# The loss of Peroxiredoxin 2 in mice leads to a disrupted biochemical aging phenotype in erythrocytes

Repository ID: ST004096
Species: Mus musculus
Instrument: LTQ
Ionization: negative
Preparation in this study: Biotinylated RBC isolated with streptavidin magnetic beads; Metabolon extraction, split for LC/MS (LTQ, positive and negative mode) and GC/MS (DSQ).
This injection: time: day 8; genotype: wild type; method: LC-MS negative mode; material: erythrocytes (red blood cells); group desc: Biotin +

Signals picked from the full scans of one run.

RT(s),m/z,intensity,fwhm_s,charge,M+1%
355,846.3,1.4e4,7,-,-
356,885.2,3.6e4,2,-,-
356,474.0,3.5e4,2,-,-
357,876.6,1.3e4,36,-,-
358,859.3,1.8e4,18,-,-
358,330.7,1.6e4,3,-,-
358,678.1,1.5e4,12,-,-
358,692.6,1.4e4,9,-,-
359,885.5,9.0e4,8,1,46
359,766.5,2.0e4,15,-,-
359,667.8,1.7e4,16,-,-
360,856.4,3.1e4,4,1,70
360,398.8,1.4e4,10,-,-
360,518.5,1.4e4,29,-,-
360,661.7,1.4e4,10,-,-
360,367.4,3.3e4,3,1,28
360,166.1,1.6e4,51,-,-
361,480.3,8.6e4,2,1,33
361,541.8,3.9e4,2,1,35
361,555.9,2.9e4,2,1,25
361,570.0,2.9e4,2,1,15
361,887.6,2.4e4,7,-,-
361,339.4,2.1e4,3,-,-
361,183.2,2.4e4,50,-,-
361,884.9,2.1e4,3,-,-
361,858.3,2.0e4,7,-,-
362,678.5,1.4e4,4,-,-
362,668.7,1.4e4,7,-,-
362,717.6,3.2e4,30,-,-
362,646.7,2.6e4,34,-,-
362,654.8,1.5e4,14,1,49
363,345.4,2.3e5,38,1,28
363,716.5,1.4e4,14,-,-
363,173.0,7.1e4,35,-,-
363,786.4,1.6e4,11,-,-
363,805.1,1.4e4,13,-,-
364,884.0,2.6e4,16,-,-
364,786.5,1.6e4,5,-,-
364,373.0,1.5e4,8,-,-
364,330.7,1.3e4,3,-,-
364,106.5,9.9e4,2,-,-
364,831.2,4.6e4,3,-,-
365,806.3,1.4e4,7,1,70
365,184.1,3.3e4,62,-,-
365,347.4,2.4e4,37,-,-
366,185.2,3.1e4,49,-,-
366,396.7,3.0e4,3,1,43
366,352.9,1.6e4,2,-,-
367,403.4,6.4e4,39,-,-
367,885.1,2.1e4,6,-,-
367,692.9,1.4e4,14,1,65
368,678.8,1.9e4,7,-,-
368,330.7,1.4e4,4,-,-
369,106.8,9.5e4,15,-,-
369,833.5,7.3e4,5,-,-
369,831.7,1.6e5,16,-,-
369,660.7,2.3e4,16,1,51
370,179.1,1.8e4,50,-,-
370,820.2,1.5e4,13,-,-
370,647.7,1.8e4,27,-,-
371,446.4,4.8e4,38,-,-
371,790.5,2.2e4,30,1,78
371,692.4,1.6e4,7,-,-
371,873.6,6.3e4,39,-,-
371,818.1,5.5e4,11,-,-
371,636.8,1.5e4,8,1,47
372,465.3,8.6e4,3,1,25
372,526.6,1.8e4,2,1,37
373,782.4,3.3e4,4,1,47
373,819.2,3.0e4,11,-,-
374,834.4,3.9e4,11,1,45
374,165.1,3.7e4,51,-,-
375,832.6,1.0e5,24,-,-
375,409.4,1.4e5,3,1,30
375,759.6,4.1e4,37,-,-
375,554.5,1.4e4,6,-,-
376,764.5,4.4e4,5,1,39
376,429.4,1.9e4,4,-,-
376,857.6,1.7e4,2,1,48
376,106.0,1.7e4,3,-,-
377,854.3,6.0e4,3,1,42
377,186.1,4.4e4,47,-,-
378,228.9,2.5e4,7,-,-
378,145.0,1.4e5,9,1,7
378,159.1,4.0e4,40,-,-
380,106.4,2.7e4,3,-,-
382,133.2,8.2e4,19,1,15
382,199.2,1.4e4,10,-,-
382,161.1,1.4e4,48,-,-
382,190.3,7.4e4,4,1,9
382,189.3,1.9e4,5,-,-
383,258.9,1.4e4,6,1,24
383,213.2,7.9e5,7,1,14
383,254.4,1.7e5,8,-,-
383,253.4,6.0e4,9,-,-
385,122.5,3.2e4,6,-,-
389,158.2,2.5e4,5,-,-
408,122.3,1.8e4,4,-,-
417,102.3,1.4e4,2,-,-
441,122.4,1.9e4,6,-,-
